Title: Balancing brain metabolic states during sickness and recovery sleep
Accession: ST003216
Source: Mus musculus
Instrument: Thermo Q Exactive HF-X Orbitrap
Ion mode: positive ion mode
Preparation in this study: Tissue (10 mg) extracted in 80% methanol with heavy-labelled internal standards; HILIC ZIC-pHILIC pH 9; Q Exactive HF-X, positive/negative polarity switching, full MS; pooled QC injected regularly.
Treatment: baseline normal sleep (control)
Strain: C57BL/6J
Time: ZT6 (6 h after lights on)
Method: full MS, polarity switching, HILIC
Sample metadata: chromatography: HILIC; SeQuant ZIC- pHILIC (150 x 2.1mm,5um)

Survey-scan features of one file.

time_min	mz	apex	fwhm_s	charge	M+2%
5.31	176.1075	3.6e5	17	-	-
5.31	646.4733	1.2e5	23	-	-
5.33	254.1231	6.6e5	26	-	-
5.35	85.0760	1.6e6	5	-	-
5.35	220.0896	1.9e5	25	-	-
5.35	130.0974	1.6e5	7	-	-
5.36	101.0709	9.9e5	24	-	-
5.36	98.0712	9.4e5	5	-	-
5.36	112.0869	6.7e5	5	-	-
5.36	125.0821	5.0e5	5	-	-
5.36	140.0817	5.0e5	5	-	-
5.36	73.0760	4.6e5	5	-	-
5.36	110.0712	3.8e5	5	-	-
5.36	169.0842	3.6e5	13	-	-
5.36	126.0662	2.4e5	14	-	-
5.36	149.0822	1.6e5	8	-	-
5.36	177.0909	1.5e5	211	-	-
5.36	143.0814	1.3e5	28	-	-
5.36	129.0658	1.3e5	44	-	-
5.38	212.1006	6.0e5	58	-	-
5.38	176.1330	3.2e5	13	-	-
5.38	196.0637	1.3e5	40	-	-
5.40	219.0861	2.4e6	27	-	-
5.42	175.1101	2.6e6	7	-	-
5.42	163.0389	1.2e5	106	-	-
5.44	237.0966	1.3e6	28	1	-
5.44	259.0785	3.1e5	23	-	-
5.46	332.1851	2.2e5	189	-	-
5.48	240.1420	6.1e5	252	-	-
5.52	85.0760	2.1e6	6	-	-
5.52	124.0757	1.4e5	43	-	-
5.52	115.0501	1.2e5	9	-	-
5.54	400.2436	2.0e5	129	-	-
5.55	122.0811	1.7e6	33	-	-
5.55	212.0701	4.1e5	16	-	-
5.55	340.1597	1.9e5	22	-	-
5.57	135.1015	3.0e6	11	-	-
5.57	98.0713	9.8e5	5	-	-
5.57	110.0713	5.4e5	5	-	-
5.57	112.0869	5.0e5	9	-	-
